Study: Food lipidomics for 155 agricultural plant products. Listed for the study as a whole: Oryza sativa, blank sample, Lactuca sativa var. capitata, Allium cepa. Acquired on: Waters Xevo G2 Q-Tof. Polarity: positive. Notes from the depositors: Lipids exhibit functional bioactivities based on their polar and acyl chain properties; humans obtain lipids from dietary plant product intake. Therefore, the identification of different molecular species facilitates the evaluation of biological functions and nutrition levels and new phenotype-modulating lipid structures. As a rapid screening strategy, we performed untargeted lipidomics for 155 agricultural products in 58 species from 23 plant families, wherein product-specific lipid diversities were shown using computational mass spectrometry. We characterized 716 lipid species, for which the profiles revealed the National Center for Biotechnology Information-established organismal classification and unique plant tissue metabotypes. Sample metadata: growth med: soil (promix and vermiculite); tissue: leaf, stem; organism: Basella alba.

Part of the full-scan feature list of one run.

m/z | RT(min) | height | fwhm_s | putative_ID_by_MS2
535.427 | 7.30 | 1.0e4 | 7 |
724.677 | 7.33 | 2.8e3 | 5 |
794.713 | 7.33 | 1.8e3 | 2 |
876.760 | 7.34 | 8.3e3 | 5 |
391.283 | 7.35 | 2.1e3 | 34 |
1469.012 | 7.37 | 2.4e3 | 15 |
1012.836 | 7.38 | 5.5e3 | 5 |
866.721 | 7.38 | 2.3e3 | 5 |
902.764 | 7.39 | 1.9e3 | 5 |
927.757 | 7.42 | 5.6e3 | 24 |
1469.029 | 7.42 | 2.1e3 | 6 |
942.792 | 7.43 | 8.6e3 | 4 |
1038.852 | 7.43 | 7.3e3 | 6 |
914.767 | 7.44 | 3.2e3 | 8 |
892.734 | 7.46 | 5.7e4 | 6 | TG 54:8, C57H94O6 [M+NH4]+
926.753 | 7.46 | 9.1e3 | 25 |
934.775 | 7.46 | 7.5e3 | 6 |
920.766 | 7.46 | 2.3e3 | 7 |
784.728 | 7.48 | 4.0e4 | 6 |
933.761 | 7.48 | 5.6e3 | 7 |
875.598 | 7.48 | 3.4e3 | 5 |
749.686 | 7.48 | 2.3e3 | 6 |
874.606 | 7.48 | 2.2e3 | 9 |
750.694 | 7.50 | 3.5e3 | 7 |
873.591 | 7.50 | 2.7e3 | 7 |
928.768 | 7.52 | 3.9e3 | 11 |
854.722 | 7.52 | 2.4e3 | 5 |
929.793 | 7.52 | 2.2e3 | 10 |
1064.860 | 7.52 | 2.0e3 | 8 |
916.795 | 7.56 | 4.0e3 | 6 |
842.717 | 7.56 | 1.9e3 | 3 |
704.629 | 7.57 | 2.8e3 | 5 |
688.487 | 7.63 | 1.9e3 | 46 |
1181.780 | 7.63 | 1.8e3 | 10 |
537.441 | 7.64 | 7.0e4 | 13 |
536.435 | 7.65 | 6.9e4 | 18 |
535.428 | 7.65 | 1.5e4 | 9 |
581.433 | 7.65 | 1.2e4 | 9 |
553.438 | 7.65 | 7.9e3 | 9 |
782.715 | 7.68 | 3.5e3 | 7 |
723.720 | 7.68 | 2.4e3 | 6 |
868.737 | 7.70 | 7.0e4 | 6 | TG 52:6, C55H94O6 [M+NH4]+
910.772 | 7.70 | 7.6e3 | 7 |
928.767 | 7.70 | 6.4e3 | 9 |
909.764 | 7.70 | 6.2e3 | 7 |
943.820 | 7.70 | 3.6e3 | 10 |
928.772 | 7.72 | 6.6e3 | 27 |
942.804 | 7.72 | 5.4e3 | 10 |
964.800 | 7.72 | 2.0e3 | 6 |
894.752 | 7.75 | 1.1e5 | 7 |
936.791 | 7.75 | 1.5e4 | 6 |
935.781 | 7.75 | 9.7e3 | 6 |
922.781 | 7.75 | 3.5e3 | 10 |
822.755 | 7.75 | 3.4e3 | 4 |
898.756 | 7.75 | 1.9e3 | 7 |
856.740 | 7.80 | 2.3e3 | 7 |
929.774 | 7.82 | 3.9e3 | 25 |
880.714 | 7.82 | 2.8e3 | 9 |
942.809 | 7.86 | 6.5e3 | 7 |
844.738 | 7.86 | 5.5e3 | 7 |
931.816 | 7.86 | 2.5e3 | 8 |
766.647 | 7.88 | 4.1e5 | 7 |
855.519 | 7.88 | 1.7e4 | 7 |
749.621 | 7.88 | 1.0e4 | 7 |
808.691 | 7.88 | 7.7e3 | 7 |
794.679 | 7.88 | 4.3e3 | 6 |
707.652 | 7.88 | 1.8e3 | 9 |
956.825 | 7.94 | 6.7e3 | 11 |
870.751 | 7.97 | 1.3e5 | 6 |
912.794 | 7.97 | 1.5e4 | 6 |
911.780 | 7.97 | 1.0e4 | 6 | C57H103N2O6+
941.794 | 7.97 | 2.1e3 | 7 |
944.827 | 8.00 | 1.1e4 | 7 |
1036.863 | 8.00 | 2.4e3 | 14 |
896.768 | 8.02 | 1.3e5 | 6 | TG 54:6, C57H98O6 [M+NH4]+
938.808 | 8.02 | 1.5e4 | 8 |
937.795 | 8.02 | 1.1e4 | 8 |
901.724 | 8.02 | 3.1e3 | 8 |
1012.850 | 8.02 | 2.7e3 | 8 |
910.776 | 8.02 | 2.2e3 | 8 |
924.799 | 8.04 | 4.7e3 | 7 |
966.820 | 8.04 | 3.9e3 | 5 |
910.790 | 8.04 | 1.9e3 | 9 |
902.720 | 8.04 | 1.9e3 | 13 |
1162.955 | 8.04 | 1.8e3 | 8 |
852.790 | 8.08 | 3.6e3 | 5 |
820.734 | 8.08 | 2.4e3 | 7 |
970.839 | 8.10 | 5.7e3 | 10 |
858.754 | 8.10 | 1.9e3 | 5 |
923.776 | 8.14 | 3.5e3 | 4 |
922.784 | 8.15 | 5.0e3 | 6 |
971.844 | 8.15 | 3.6e3 | 10 |
391.285 | 8.16 | 1.9e3 | 14 |
682.646 | 8.17 | 7.0e3 | 4 |
884.766 | 8.17 | 1.9e3 | 7 |
808.736 | 8.18 | 1.7e3 | 7 |
708.662 | 8.20 | 4.7e3 | 7 |
846.751 | 8.21 | 2.8e4 | 5 | TG 50:3, C53H96O6 [M+NH4]+
888.784 | 8.21 | 3.7e3 | 7 |
887.782 | 8.23 | 4.0e3 | 8 |
877.727 | 8.23 | 3.6e3 | 8 |
886.780 | 8.23 | 1.9e3 | 8 |
914.806 | 8.25 | 1.8e4 | 8 |
872.766 | 8.27 | 1.5e5 | 7 |
913.794 | 8.27 | 1.3e4 | 7 |
988.853 | 8.27 | 3.1e3 | 8 |
878.729 | 8.29 | 2.1e3 | 8 |
956.821 | 8.31 | 2.2e3 | 9 |
898.782 | 8.33 | 1.3e5 | 7 | TG 54:5, C57H100O6 [M+NH4]+
940.823 | 8.33 | 1.4e4 | 8 |
939.809 | 8.33 | 9.9e3 | 7 |
926.811 | 8.33 | 5.3e3 | 14 |
903.740 | 8.33 | 3.6e3 | 8 |
1014.866 | 8.33 | 3.1e3 | 7 |
902.810 | 8.33 | 2.1e3 | 10 |
968.828 | 8.35 | 2.6e3 | 10 |
796.734 | 8.35 | 2.4e3 | 8 |
970.847 | 8.35 | 2.0e3 | 10 |
924.802 | 8.42 | 9.0e3 | 5 |
822.754 | 8.42 | 3.8e3 | 7 |
985.860 | 8.43 | 3.2e3 | 9 |
972.858 | 8.45 | 5.4e3 | 5 |
984.860 | 8.45 | 4.4e3 | 6 |
848.769 | 8.50 | 4.5e4 | 6 | TG 50:2, C53H98O6 [M+NH4]+
890.812 | 8.50 | 7.9e3 | 6 |
889.795 | 8.50 | 4.7e3 | 5 |
964.853 | 8.50 | 1.9e3 | 7 |
853.720 | 8.50 | 1.8e3 | 5 |
888.801 | 8.56 | 2.0e3 | 10 |
874.785 | 8.58 | 1.3e5 | 6 | C55H104NO6+
916.825 | 8.58 | 1.6e4 | 6 |
915.812 | 8.58 | 1.0e4 | 6 |
879.742 | 8.58 | 3.4e3 | 7 |
990.871 | 8.58 | 3.1e3 | 6 |
945.833 | 8.58 | 2.2e3 | 5 |
930.842 | 8.58 | 1.7e3 | 11 |
998.877 | 8.60 | 2.7e3 | 9 |
900.800 | 8.63 | 9.1e4 | 7 |
905.754 | 8.63 | 3.6e3 | 6 |
970.846 | 8.63 | 1.9e3 | 11 |
942.839 | 8.66 | 1.4e4 | 7 |
941.827 | 8.66 | 8.6e3 | 8 |
1016.883 | 8.66 | 2.9e3 | 10 |
929.833 | 8.66 | 2.4e3 | 12 |
871.563 | 8.66 | 1.7e3 | 11 |
926.815 | 8.73 | 1.0e4 | 7 | C59H108NO6+
968.851 | 8.76 | 2.4e3 | 6 |
871.572 | 8.78 | 2.2e3 | 7 |
169.133 | 8.78 | 2.0e3 | 13 |
866.805 | 8.78 | 2.1e3 | 6 |
1020.873 | 8.79 | 2.2e3 | 4 |
824.769 | 8.80 | 1.1e4 | 5 |
964.813 | 8.82 | 4.1e3 | 9 |
892.824 | 8.84 | 7.2e3 | 6 |
891.812 | 8.84 | 5.1e3 | 7 |
855.743 | 8.84 | 1.7e3 | 4 |
850.784 | 8.85 | 4.4e4 | 6 |
1022.892 | 8.87 | 4.9e3 | 6 |
966.859 | 8.87 | 2.4e3 | 5 |
1012.896 | 8.89 | 1.8e3 | 9 |
890.807 | 8.89 | 1.8e3 | 6 |
876.800 | 8.92 | 1.1e5 | 6 | TG 52:2, C55H102O6 [M+NH4]+
918.841 | 8.92 | 1.4e4 | 6 |
917.829 | 8.92 | 9.6e3 | 6 |
881.758 | 8.92 | 4.2e3 | 6 |
992.879 | 8.92 | 2.3e3 | 7 |
1000.888 | 8.94 | 2.6e3 | 7 |
902.816 | 8.97 | 7.2e4 | 8 | TG 54:3, C57H104O6 [M+NH4]+
944.857 | 8.97 | 8.6e3 | 9 |
943.844 | 8.99 | 5.8e3 | 9 |
665.623 | 8.99 | 3.1e3 | 5 |
931.848 | 8.99 | 2.3e3 | 10 |
907.776 | 9.00 | 2.9e3 | 7 |
692.632 | 9.02 | 4.0e3 | 7 |
545.506 | 9.04 | 2.4e3 | 6 |
930.845 | 9.05 | 3.3e3 | 11 |
970.871 | 9.17 | 1.9e3 | 4 |
391.282 | 9.18 | 1.8e3 | 30 |
928.831 | 9.18 | 1.0e4 | 7 | C59H110NO6+
902.807 | 9.18 | 2.0e3 | 3 |
665.618 | 9.23 | 1.4e4 | 6 |
409.381 | 9.23 | 1.2e4 | 7 |
692.633 | 9.24 | 3.4e3 | 8 |
852.799 | 9.26 | 3.2e3 | 6 |
682.646 | 9.26 | 3.1e3 | 6 |
1034.872 | 9.27 | 2.1e3 | 5 |
992.839 | 9.28 | 1.2e4 | 9 |
992.832 | 9.29 | 1.0e4 | 6 |
878.811 | 9.32 | 1.6e4 | 6 | TG 52:1, C55H104O6 [M+NH4]+
920.845 | 9.33 | 2.7e3 | 6 |
919.843 | 9.33 | 1.8e3 | 6 |
954.847 | 9.34 | 1.8e3 | 6 |
904.825 | 9.38 | 2.4e4 | 7 | TG 54:2, C57H106O6 [M+NH4]+
694.647 | 9.38 | 3.3e3 | 9 |
946.866 | 9.39 | 4.6e3 | 6 |
945.852 | 9.40 | 3.2e3 | 7 |
932.854 | 9.40 | 2.7e3 | 12 |
819.768 | 9.41 | 4.0e3 | 5 |
818.768 | 9.42 | 7.2e3 | 6 |
831.772 | 9.47 | 2.2e3 | 5 |
391.284 | 9.47 | 1.7e3 | 5 |
830.769 | 9.49 | 3.6e3 | 5 |
972.881 | 9.50 | 2.2e3 | 6 |
930.842 | 9.50 | 9.6e3 | 9 |
545.506 | 9.56 | 8.3e3 | 5 |
859.798 | 9.56 | 1.8e3 | 7 |
860.810 | 9.57 | 2.7e3 | 5 |
956.856 | 9.67 | 4.0e3 | 5 |
1062.906 | 9.75 | 6.8e3 | 8 |
1048.894 | 9.75 | 1.8e3 | 9 |
1021.872 | 9.75 | 2.3e4 | 9 |
1061.896 | 9.76 | 5.7e3 | 7 |
1063.911 | 9.77 | 4.0e3 | 7 |
1020.869 | 9.78 | 3.1e4 | 9 |
1022.875 | 9.78 | 1.0e4 | 8 |
747.610 | 9.80 | 1.9e3 | 5 |
906.842 | 9.81 | 5.5e3 | 7 |
871.573 | 9.81 | 2.1e3 | 8 |
934.873 | 9.84 | 1.8e3 | 3 |
409.381 | 9.86 | 6.7e3 | 8 |
932.861 | 9.88 | 7.3e3 | 8 |
391.283 | 9.88 | 2.1e3 | 27 |
859.804 | 9.96 | 4.8e3 | 5 |
858.802 | 9.98 | 7.8e3 | 6 |
900.841 | 9.98 | 1.9e3 | 4 |
860.806 | 9.98 | 2.1e3 | 3 |
899.826 | 9.99 | 1.7e3 | 2 |
958.876 | 9.99 | 3.2e3 | 6 |
391.283 | 10.15 | 1.9e3 | 4 |
984.889 | 10.17 | 2.9e3 | 7 |
984.900 | 10.20 | 2.2e3 | 2 |
391.286 | 10.22 | 2.2e3 | 6 |
1048.907 | 10.23 | 1.9e3 | 7 |
391.281 | 10.28 | 2.1e3 | 11 |
934.885 | 10.30 | 1.9e3 | 2 |
934.875 | 10.31 | 1.8e3 | 2 |
960.892 | 10.37 | 2.8e3 | 10 |
871.571 | 10.39 | 1.9e3 | 2 |
961.897 | 10.43 | 2.0e3 | 9 |
928.872 | 10.46 | 3.6e3 | 7 |
886.836 | 10.48 | 1.7e4 | 6 |
927.866 | 10.48 | 3.2e3 | 5 |
986.910 | 10.49 | 3.0e3 | 5 |
391.283 | 10.56 | 2.0e3 | 34 |
962.913 | 10.81 | 2.0e3 | 4 |
988.929 | 10.86 | 1.9e3 | 7 |
955.901 | 10.97 | 2.9e3 | 6 |
954.900 | 10.98 | 3.7e3 | 6 |
391.286 | 10.99 | 1.8e3 | 4 |
169.134 | 11.12 | 2.0e3 | 99 |
1022.955 | 11.80 | 3.9e3 | 5 |
391.283 | 12.28 | 2.0e3 | 28 |
169.134 | 12.40 | 1.8e3 | 32 |
144.983 | 13.31 | 2.5e3 | 24 |
